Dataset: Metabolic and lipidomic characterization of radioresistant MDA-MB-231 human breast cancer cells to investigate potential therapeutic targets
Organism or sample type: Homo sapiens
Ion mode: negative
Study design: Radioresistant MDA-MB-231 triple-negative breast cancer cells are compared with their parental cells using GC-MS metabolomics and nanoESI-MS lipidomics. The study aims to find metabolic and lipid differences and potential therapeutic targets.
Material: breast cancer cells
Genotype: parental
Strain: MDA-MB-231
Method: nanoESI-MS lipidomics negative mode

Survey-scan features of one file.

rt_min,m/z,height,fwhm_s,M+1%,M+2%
1.07,783.0,3.1e3,2,-,-
1.07,622.3,2.5e3,4,-,-
1.07,539.0,6.2e3,5,-,-
1.07,596.3,6.1e3,2,-,-
1.07,538.0,5.3e3,3,-,-
1.07,864.6,5.2e3,3,-,-
1.07,560.0,5.1e3,10,-,-
1.07,784.9,5.1e3,11,-,-
1.07,540.1,3.8e3,7,-,-
1.07,783.6,3.6e3,2,-,-
1.07,773.7,3.2e3,4,-,-
1.07,615.1,3.1e3,10,-,-
1.07,1043.4,2.7e3,1,-,-
1.07,568.2,5.5e3,7,-,-
1.07,592.1,4.5e3,7,-,-
1.07,589.3,3.9e3,3,-,-
1.07,791.5,2.7e3,3,-,-
1.07,774.0,2.7e3,2,-,-
1.07,568.0,4.8e3,4,-,-
1.07,834.5,3.4e3,7,-,-
1.07,591.0,3.1e3,8,-,-
1.07,746.6,2.9e3,4,-,-
1.07,579.8,2.7e3,2,-,-
1.07,509.2,6.4e3,5,-,-
1.07,819.5,3.4e3,6,-,-
1.07,567.5,3.3e3,3,-,-
1.07,1038.0,2.6e3,11,-,-
1.07,508.0,2.4e3,9,-,-
1.08,835.6,6.1e3,6,-,-
1.08,775.6,3.5e3,4,-,-
1.08,776.6,3.4e3,5,-,-
1.08,746.5,3.2e3,3,-,-
1.08,1062.4,2.7e3,5,103,-
1.08,766.6,2.6e3,8,-,-
1.08,623.2,2.6e3,6,-,-
1.08,556.9,4.6e3,5,-,-
1.08,588.4,4.3e3,2,-,-
1.08,609.7,4.2e3,3,-,-
1.08,597.4,2.9e3,3,-,-
1.08,618.3,2.7e3,3,-,-
1.08,540.4,2.6e3,1,-,-
1.08,1014.6,2.5e3,8,-,-
1.08,718.6,5.3e3,4,-,-
1.08,784.3,4.3e3,11,-,-
1.08,805.4,3.5e3,3,-,-
1.08,593.2,3.4e3,8,-,-
1.08,606.3,2.9e3,6,-,-
1.08,722.6,2.9e3,7,-,-
1.08,1064.7,2.6e3,3,-,-
1.08,590.8,2.3e3,1,-,-
1.08,606.9,5.8e3,7,-,-
1.08,758.2,4.0e3,1,-,-
1.08,889.6,3.2e3,4,76,-
1.08,764.6,3.1e3,2,-,-
1.08,551.0,3.1e3,4,-,-
1.08,1061.3,2.4e3,7,-,-
1.09,565.8,5.8e3,3,-,-
1.09,558.6,5.7e3,2,-,-
1.09,790.6,4.2e3,1,-,-
1.09,1040.3,3.5e3,4,-,-
1.09,750.6,3.3e3,5,-,-
1.09,1042.6,2.7e3,6,-,-
1.09,1012.5,2.5e3,6,-,-
1.09,616.0,5.8e3,10,-,-
1.09,806.4,3.3e3,8,-,-
1.09,632.3,3.1e3,4,-,-
1.09,820.6,2.5e3,3,-,-
1.09,1087.0,2.3e3,4,-,-
1.09,567.2,4.5e3,11,-,-
1.09,861.6,4.4e3,6,68,-
1.09,595.7,3.0e3,2,-,-
1.09,804.7,2.5e3,6,-,-
1.09,590.0,4.1e3,9,-,-
1.09,1040.7,3.5e3,11,-,-
1.09,865.6,2.8e3,4,-,-
1.09,832.3,2.6e3,7,-,-
1.09,1066.3,2.4e3,1,-,-
1.09,596.2,5.4e3,8,-,-
1.09,583.8,5.3e3,1,-,-
1.09,836.6,4.6e3,5,55,-
1.09,762.4,3.5e3,6,-,-
1.09,833.8,3.3e3,17,-,-
1.09,719.6,3.2e3,6,-,-
1.09,598.1,2.8e3,7,-,-
1.09,1012.5,2.7e3,3,-,-
1.09,599.9,2.7e3,2,-,-
1.09,619.3,2.6e3,4,-,-
1.09,1088.5,2.5e3,7,86,-
1.10,831.7,5.0e3,5,-,-
1.10,560.0,4.6e3,14,-,-
1.10,534.2,4.3e3,5,-,-
1.10,540.2,3.6e3,3,-,-
1.10,552.3,3.2e3,6,-,-
1.10,1066.7,3.2e3,5,-,-
1.10,577.3,2.7e3,11,-,-
1.10,599.0,2.6e3,13,-,-
1.10,512.4,2.3e3,1,-,-
1.10,589.0,4.2e3,10,-,-
1.10,614.2,3.3e3,13,-,-
1.10,818.1,3.2e3,1,-,-
